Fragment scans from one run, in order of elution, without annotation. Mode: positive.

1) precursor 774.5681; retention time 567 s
**tall, 20-100%** 104.105; 135.004; 184.077; 216.925; 226.949; 235.055; 294.934; 339.082; 362.929; 364.939; 413.265; 414.264; 415.257; 427.295; 430.917; 432.875; 432.915; 435.322; 436.876; 438.509; 447.910; 489.913; 559.035; 583.858; 598.944; 599.855; 719.869; 771.457

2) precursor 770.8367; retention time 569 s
**tall, 20-100%** 184.069; 226.952; 362.924; 430.916
**medium, 5-20%** 115.075; 125.000; 158.962; 200.968; 208.067; 226.983; 241.189; 304.155; 312.968; 403.206; 419.158; 432.778; 434.908; 446.952; 498.833; 498.901; 551.309; 561.420; 634.873; 659.396; 701.414; 767.568; 768.572; 768.609

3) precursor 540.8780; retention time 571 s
**tall, 20-100%** 158.963; 200.953
**medium, 5-20%** 129.984; 132.965; 135.003; 196.096; 200.978; 201.003; 219.137; 226.951; 227.965; 235.124; 242.927; 247.126; 254.952; 282.066; 301.029; 323.985; 336.929; 340.904; 360.325; 378.934; 382.810; 471.382; 498.290; 538.109; 538.580; 539.347

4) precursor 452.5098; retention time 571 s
**tall, 20-100%** 142.951; 160.968; 171.154; 200.031; 214.253; 215.248; 228.260; 231.155; 242.291; 267.112; 292.891; 322.118; 341.172; 343.241; 363.148; 371.149; 371.206; 390.374; 408.410; 413.283; 414.271; 416.863

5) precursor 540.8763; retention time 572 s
**tall, 20-100%** 132.987; 135.004; 200.952; 484.306
**medium, 5-20%** 125.132; 158.962; 201.955; 224.108; 226.946; 226.964; 252.884; 256.993; 263.126; 265.965; 269.152; 270.990; 283.113; 310.933; 345.128; 350.271; 371.172; 373.195; 443.827; 475.391; 537.039; 537.601; 538.587; 539.171

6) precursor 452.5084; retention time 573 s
**tall, 20-100%** 73.925; 91.043; 127.152; 181.979; 200.947; 208.950; 215.108; 231.837; 264.135; 270.319; 311.140; 359.294; 371.180; 387.153; 409.187; 410.117; 413.263; 450.439

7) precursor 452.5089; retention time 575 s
**tall, 20-100%** 137.060; 142.940; 163.074; 179.070; 181.087; 195.069; 216.922; 219.090; 226.182; 254.153; 268.129; 324.176; 324.222; 371.166; 381.205; 387.185; 407.258; 413.276; 414.260; 449.355; 450.330

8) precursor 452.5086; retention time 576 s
**tall, 20-100%** 130.971; 140.146; 161.024; 216.925; 226.948; 236.145; 265.100; 275.197; 295.161; 301.143; 309.167; 321.169; 322.143; 349.126; 371.161; 413.243

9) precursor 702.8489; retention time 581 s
**tall, 20-100%** 158.964; 226.953; 362.926
**medium, 5-20%** 83.028; 124.008; 149.094; 168.134; 197.079; 200.950; 280.889; 294.939; 331.259; 359.884; 362.043; 404.924; 421.330; 430.911; 436.871; 440.515; 482.877; 540.894; 564.199; 570.889; 571.517; 626.818; 634.776; 699.979; 700.390

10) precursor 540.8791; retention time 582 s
**tall, 20-100%** 135.004; 197.972; 200.953; 270.978
**medium, 5-20%** 132.986; 158.964; 189.046; 198.969; 226.953; 252.870; 264.281; 268.973; 269.846; 271.106; 283.993; 293.137; 295.059; 310.930; 336.928; 406.090; 419.314; 428.328; 432.428; 455.315; 538.938; 539.340
**short, 0-5%** 201.899; 463.261

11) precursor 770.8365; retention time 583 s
**tall, 20-100%** 184.078; 226.953; 362.927; 430.919
**medium, 5-20%** 158.966; 185.080; 186.081; 200.948; 209.079; 291.891; 294.938; 325.158; 336.936; 363.933; 366.905; 401.933; 413.243; 413.271; 415.199; 418.234; 427.121; 432.919; 438.903; 499.920; 566.886; 648.273; 700.051; 767.575

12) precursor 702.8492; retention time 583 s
**tall, 20-100%** 158.965; 226.951; 294.946; 362.929
**medium, 5-20%** 123.043; 137.137; 145.963; 151.149; 209.071; 221.166; 277.098; 291.160; 333.162; 336.933; 359.046; 365.276; 378.346; 419.346; 430.835; 430.910; 484.872; 498.833; 498.904; 506.032; 519.838; 631.509; 640.836; 660.808

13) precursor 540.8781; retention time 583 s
**tall, 20-100%** 200.954
**medium, 5-20%** 132.988; 135.003; 136.990; 158.965; 226.953; 254.886; 265.965; 267.965; 269.071; 270.964; 282.287; 284.264; 289.167; 291.887; 302.177; 307.176; 323.144; 340.364; 351.196; 378.913; 392.233; 451.280; 457.440; 521.259; 537.602; 539.154; 539.294

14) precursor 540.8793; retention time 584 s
**tall, 20-100%** 200.952
**medium, 5-20%** 123.045; 129.986; 135.002; 140.959; 144.998; 184.887; 201.955; 221.977; 226.957; 229.009; 242.930; 252.875; 265.962; 268.940; 269.276; 273.923; 282.063; 339.150; 361.830; 405.932; 409.247; 466.241; 473.254; 497.202; 538.580; 539.324; 539.361

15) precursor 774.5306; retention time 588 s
**tall, 20-100%** 226.952; 227.955; 294.932; 362.925; 430.910; 772.489; 774.541
**medium, 5-20%** 158.970; 243.940; 265.961; 363.925; 364.874; 364.920; 371.166; 378.824; 404.904; 433.849; 437.259; 437.875; 438.904; 443.230; 456.850; 502.883; 543.262; 600.986; 628.793; 666.794; 771.655

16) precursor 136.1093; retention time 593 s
**tall, 20-100%** 106.066; 120.081; 121.088; 136.112
**medium, 5-20%** 60.066; 91.055; 104.050; 105.069; 107.069; 108.081; 117.052; 119.075; 122.092; 134.095
**short, 0-5%** 93.068; 94.061; 95.068; 123.094; 133.086

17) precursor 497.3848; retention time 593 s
**tall, 20-100%** 158.964; 226.953
**medium, 5-20%** 90.993; 137.009; 150.121; 159.967; 162.941; 225.852; 230.938; 233.117; 265.174; 267.119; 269.139; 279.119; 308.146; 322.872; 342.784; 343.267; 344.274; 357.147; 366.974; 372.262; 433.217; 455.315; 492.072; 494.592; 495.340; 495.561

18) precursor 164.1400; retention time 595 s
**tall, 20-100%** 120.082; 134.097; 135.105; 149.121
**medium, 5-20%** 94.064; 100.956; 106.070; 108.071; 118.064; 119.070; 121.094; 122.092; 130.064; 133.078; 136.108; 146.094; 147.091; 147.108; 148.117; 164.143
**short, 0-5%** 137.033; 137.101

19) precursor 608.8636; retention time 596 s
**tall, 20-100%** 200.951; 226.954; 249.161; 336.927; 404.909; 472.915
**medium, 5-20%** 158.965; 175.035; 253.108; 265.954; 268.937; 270.979; 294.951; 295.945; 311.939; 337.852; 337.936; 341.075; 370.875; 378.274; 378.921; 379.936; 405.919; 430.910; 437.301; 504.259; 567.880; 571.513

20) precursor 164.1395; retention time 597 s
**tall, 20-100%** 134.097; 135.105; 149.119
**medium, 5-20%** 93.057; 93.071; 96.086; 105.072; 108.094; 116.061; 117.063; 120.080; 121.087; 134.129; 136.109; 148.112; 150.136; 151.108; 162.132
**short, 0-5%** 119.074

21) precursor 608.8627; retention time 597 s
**tall, 20-100%** 200.952; 336.929
**medium, 5-20%** 158.963; 201.962; 202.964; 202.990; 226.952; 227.951; 230.932; 235.131; 236.929; 255.112; 268.960; 294.929; 298.910; 305.174; 320.189; 337.935; 362.949; 386.309; 391.166; 420.848; 463.899; 466.548; 470.692; 471.350; 606.438; 607.317

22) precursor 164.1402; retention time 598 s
**tall, 20-100%** 120.080; 134.094; 135.103; 136.102; 148.109; 149.120; 164.144
**medium, 5-20%** 91.054; 93.068; 94.064; 100.975; 105.055; 106.069; 108.079; 109.085; 115.055; 119.062; 121.088; 121.964; 124.074; 133.088; 133.859; 136.006; 146.093; 150.120; 151.092; 151.131; 153.075

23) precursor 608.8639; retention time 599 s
**tall, 20-100%** 200.951; 226.953
**medium, 5-20%** 90.974; 129.984; 135.003; 158.962; 173.080; 201.953; 202.960; 206.889; 223.132; 264.124; 265.963; 266.985; 268.935; 268.988; 271.983; 308.082; 336.926; 338.970; 339.054; 434.335; 436.137; 473.899; 517.457; 539.305; 596.828; 605.416

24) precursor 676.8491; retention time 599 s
**tall, 20-100%** 200.952; 226.949; 265.963; 270.977; 336.923; 466.534
**medium, 5-20%** 140.962; 149.049; 158.966; 192.133; 201.952; 251.184; 264.914; 266.104; 291.241; 317.232; 317.902; 368.878; 404.920; 406.220; 430.911; 466.331; 466.846; 476.876; 480.957; 487.315; 488.304; 506.407

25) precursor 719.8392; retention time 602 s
**tall, 20-100%** 158.964; 226.953; 228.974; 242.943; 243.945; 379.151; 656.601
**medium, 5-20%** 106.955; 135.000; 240.959; 242.122; 244.945; 256.121; 285.010; 294.967; 310.001; 311.008; 363.928; 378.924; 427.245; 466.535; 490.830; 498.216; 514.901; 543.225; 598.822; 684.449; 717.605

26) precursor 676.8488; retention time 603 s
**tall, 20-100%** 200.952; 336.924; 404.906
**medium, 5-20%** 151.127; 158.964; 159.967; 197.076; 197.986; 202.148; 242.927; 265.960; 266.154; 270.981; 309.191; 324.326; 337.927; 356.888; 362.938; 378.919; 466.891; 471.305; 473.138; 516.915; 537.344; 539.343; 577.392; 656.498; 674.580

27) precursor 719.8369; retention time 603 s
**tall, 20-100%** 158.964; 200.958; 226.952; 243.943; 378.912; 379.915; 404.920
**medium, 5-20%** 174.955; 176.060; 226.121; 265.978; 308.888; 310.927; 336.184; 358.883; 362.918; 363.293; 363.934; 364.877; 421.304; 446.907; 447.917; 474.351; 489.427; 490.114; 532.984; 534.851; 716.688

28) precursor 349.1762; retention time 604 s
**tall, 20-100%** 349.179
**medium, 5-20%** 220.148; 230.052; 232.064; 287.196; 293.214; 303.139

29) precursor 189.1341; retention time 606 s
**tall, 20-100%** 134.097; 149.121; 160.113; 174.118
**medium, 5-20%** 100.957; 119.972; 135.104; 148.113; 159.093; 160.088; 172.113; 173.104; 175.132
**short, 0-5%** 159.196

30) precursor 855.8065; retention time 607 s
**tall, 20-100%** 158.960; 226.953; 379.922; 430.927; 447.911; 498.899; 514.899; 582.871; 655.749
**medium, 5-20%** 200.950; 216.916; 218.914; 243.940; 310.929; 336.937; 353.977; 355.037; 365.915; 418.882; 420.892; 431.912; 446.900; 466.567; 472.901; 500.893; 515.892; 624.428; 642.192

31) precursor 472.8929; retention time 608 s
**tall, 20-100%** 200.951
**medium, 5-20%** 158.959; 175.071; 177.017; 202.960; 203.238; 209.079; 221.168; 226.950; 243.936; 265.961; 268.952; 270.974; 271.974; 288.024; 294.928; 336.925; 345.242; 360.324; 361.330; 362.856; 363.175; 407.349; 470.337; 470.375; 471.178; 471.334; 471.389

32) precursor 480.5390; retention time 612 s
**tall, 20-100%** 158.974; 214.260; 218.923; 220.061; 226.958; 230.927; 242.282; 251.123; 255.287; 256.290; 276.980; 279.154; 303.148; 309.175; 343.125; 347.229; 372.183; 372.210; 402.857; 417.264; 420.237; 437.259; 446.307; 461.255; 461.293; 477.353; 478.524; 478.672

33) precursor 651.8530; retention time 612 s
**tall, 20-100%** 158.969; 226.952; 243.942; 451.253
**medium, 5-20%** 107.966; 175.032; 193.082; 242.927; 265.963; 283.152; 287.948; 292.150; 312.970; 321.163; 343.147; 362.922; 396.792; 399.067; 420.971; 467.525; 469.363; 499.368; 500.454; 548.424; 608.185; 642.800; 647.101; 648.423

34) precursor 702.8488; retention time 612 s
**tall, 20-100%** 226.952; 362.922
**medium, 5-20%** 158.965; 159.970; 227.950; 292.946; 292.980; 294.938; 344.870; 359.230; 362.027; 363.927; 393.302; 408.234; 431.915; 466.543; 469.375; 501.062; 514.893; 566.882; 589.535; 673.846; 700.425
**short, 0-5%** 223.100; 247.142; 345.254; 364.932; 503.216

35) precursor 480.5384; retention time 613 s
**tall, 20-100%** 109.098; 132.990; 135.119; 181.081; 185.077; 203.003; 216.927; 217.077; 221.113; 228.263; 261.155; 275.098; 298.910; 311.098; 343.120; 345.287; 382.204; 441.375; 445.360; 461.287; 478.513

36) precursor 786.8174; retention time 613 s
**tall, 20-100%** 226.952; 311.924; 362.915; 379.923; 430.910
**medium, 5-20%** 197.979; 242.936; 243.946; 244.985; 267.972; 284.922; 296.119; 301.202; 312.986; 336.929; 337.108; 377.940; 378.913; 394.914; 404.910; 443.934; 446.906; 490.882; 502.359; 625.836; 660.844; 667.846; 729.465

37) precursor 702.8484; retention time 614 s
**tall, 20-100%** 226.952
**medium, 5-20%** 90.978; 137.055; 158.962; 200.951; 226.990; 227.954; 230.964; 274.869; 279.169; 294.940; 362.852; 362.928; 375.933; 383.207; 428.861; 430.921; 447.886; 529.414; 534.822; 571.880; 582.869; 648.869; 699.496
**short, 0-5%** 107.963; 363.943; 388.928; 430.894

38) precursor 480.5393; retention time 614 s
**tall, 20-100%** 106.948; 123.036; 158.963; 162.951; 169.105; 197.080; 214.247; 216.774; 242.289; 251.118; 295.160; 343.145; 343.207; 376.875; 395.197; 405.170; 423.295; 439.706; 453.819; 458.554; 474.579; 477.354; 478.407

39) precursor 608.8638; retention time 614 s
**tall, 20-100%** 200.951; 265.958
**medium, 5-20%** 158.963; 198.957; 223.983; 226.948; 228.118; 250.888; 252.865; 268.934; 268.964; 270.978; 271.978; 284.165; 291.118; 302.214; 307.108; 331.253; 337.930; 362.907; 363.223; 378.928; 423.188; 450.391; 513.021; 516.873; 543.347; 607.280

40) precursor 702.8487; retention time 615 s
**tall, 20-100%** 158.962; 226.952; 362.926
**medium, 5-20%** 175.037; 227.956; 228.946; 252.837; 267.968; 294.941; 310.936; 319.242; 352.887; 364.872; 364.926; 370.195; 413.275; 430.914; 459.280; 459.438; 479.872; 497.216; 504.212; 540.890; 566.881; 583.947; 647.356; 699.440; 699.569

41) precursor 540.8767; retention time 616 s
**tall, 20-100%** 158.963; 200.951; 201.960; 226.949
**medium, 5-20%** 129.984; 132.983; 135.004; 180.136; 181.083; 218.916; 239.009; 243.932; 265.961; 270.977; 276.095; 310.925; 313.140; 356.865; 402.862; 406.870; 407.184; 481.542; 483.338; 507.317; 510.347; 532.275; 538.404; 539.339

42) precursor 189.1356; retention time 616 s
**tall, 20-100%** 134.095; 135.099; 148.112; 149.122; 150.123; 151.122; 152.112; 159.091; 172.111; 173.107; 175.120
**medium, 5-20%** 115.049; 117.071; 128.963; 131.071; 132.048; 133.088; 146.097; 149.176; 157.085; 158.080; 160.113; 161.117; 174.120

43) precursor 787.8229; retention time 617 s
**tall, 20-100%** 158.968; 226.952; 243.941; 294.942; 311.944; 362.921; 378.907; 379.923; 430.913; 446.902; 515.899; 519.270; 652.758; 729.493
**medium, 5-20%** 202.952; 251.958; 255.114; 276.929; 336.929; 382.296; 424.168; 432.918; 474.935; 498.893; 566.866; 580.283; 608.859; 669.620

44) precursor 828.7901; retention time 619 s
**tall, 20-100%** 226.950; 265.979; 336.926; 420.888; 421.906; 430.910; 556.863; 558.871
**medium, 5-20%** 225.126; 242.934; 294.945; 362.922; 379.912; 381.302; 402.924; 432.920; 469.320; 488.870; 557.878; 582.887; 608.876; 625.847; 626.899; 694.860; 697.480; 728.819; 731.869; 789.918

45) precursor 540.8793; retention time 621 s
**tall, 20-100%** 135.005; 158.969; 200.953; 226.954; 539.340
**medium, 5-20%** 129.991; 132.986; 200.871; 216.931; 221.978; 251.987; 261.139; 265.950; 306.884; 336.926; 337.156; 337.950; 351.093; 356.998; 374.008; 378.819; 423.232; 430.993; 473.258; 500.783; 538.351; 538.578
**short, 0-5%** 279.074

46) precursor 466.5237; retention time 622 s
**tall, 20-100%** 129.986; 148.050; 226.948; 237.081; 240.883; 242.294; 253.172; 265.108; 272.046; 286.303; 300.901; 301.139; 329.102; 329.181; 337.166; 399.219; 409.226; 450.505; 455.113; 461.683; 464.231; 464.304; 464.467

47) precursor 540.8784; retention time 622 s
**tall, 20-100%** 158.958; 200.952; 226.949
**medium, 5-20%** 166.047; 192.073; 197.083; 197.968; 201.949; 202.986; 239.954; 265.961; 268.939; 268.962; 281.134; 288.138; 291.886; 295.146; 308.907; 320.863; 359.173; 381.277; 406.882; 442.909; 498.271; 499.258; 523.291; 538.589; 539.300

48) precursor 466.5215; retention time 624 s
**tall, 20-100%** 128.956; 129.990; 158.963; 197.167; 214.250; 226.952; 236.125; 248.140; 265.206; 270.312; 284.293; 290.175; 313.330; 337.100; 353.193; 379.212; 384.271; 395.236; 448.206; 464.308
**medium, 5-20%** 181.083; 337.158; 421.254; 456.396

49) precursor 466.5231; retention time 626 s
**tall, 20-100%** 129.988; 158.963; 217.112; 226.949; 237.149; 238.118; 265.962; 277.135; 305.243; 323.162; 335.156; 353.269; 390.839; 413.198; 421.174; 451.826; 460.706; 463.371; 464.267; 464.301

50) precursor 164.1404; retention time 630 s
**tall, 20-100%** 120.083; 121.087; 134.097; 135.104; 148.113; 164.143
**medium, 5-20%** 69.890; 106.062; 119.065; 135.887; 136.110; 136.874; 137.119; 137.835; 145.087; 147.101; 149.117; 162.128
**short, 0-5%** 108.082; 126.967; 146.096

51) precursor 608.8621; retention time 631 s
**tall, 20-100%** 158.964; 197.969; 200.953; 226.951; 265.956; 270.980; 336.922
**medium, 5-20%** 135.004; 174.935; 189.835; 201.955; 206.893; 219.103; 268.934; 286.144; 294.947; 295.908; 310.924; 329.234; 336.989; 337.062; 337.937; 338.925; 404.897; 447.898; 451.257; 540.321; 606.895

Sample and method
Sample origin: Acropora yongei
Instrument: maXis
This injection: extract: 70% methanol; method: C18 UPLC, positive ESI, maXis Q-TOF; material: coral tissue extract
Project: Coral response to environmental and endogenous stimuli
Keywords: coral, bleaching, growth, ontogeny
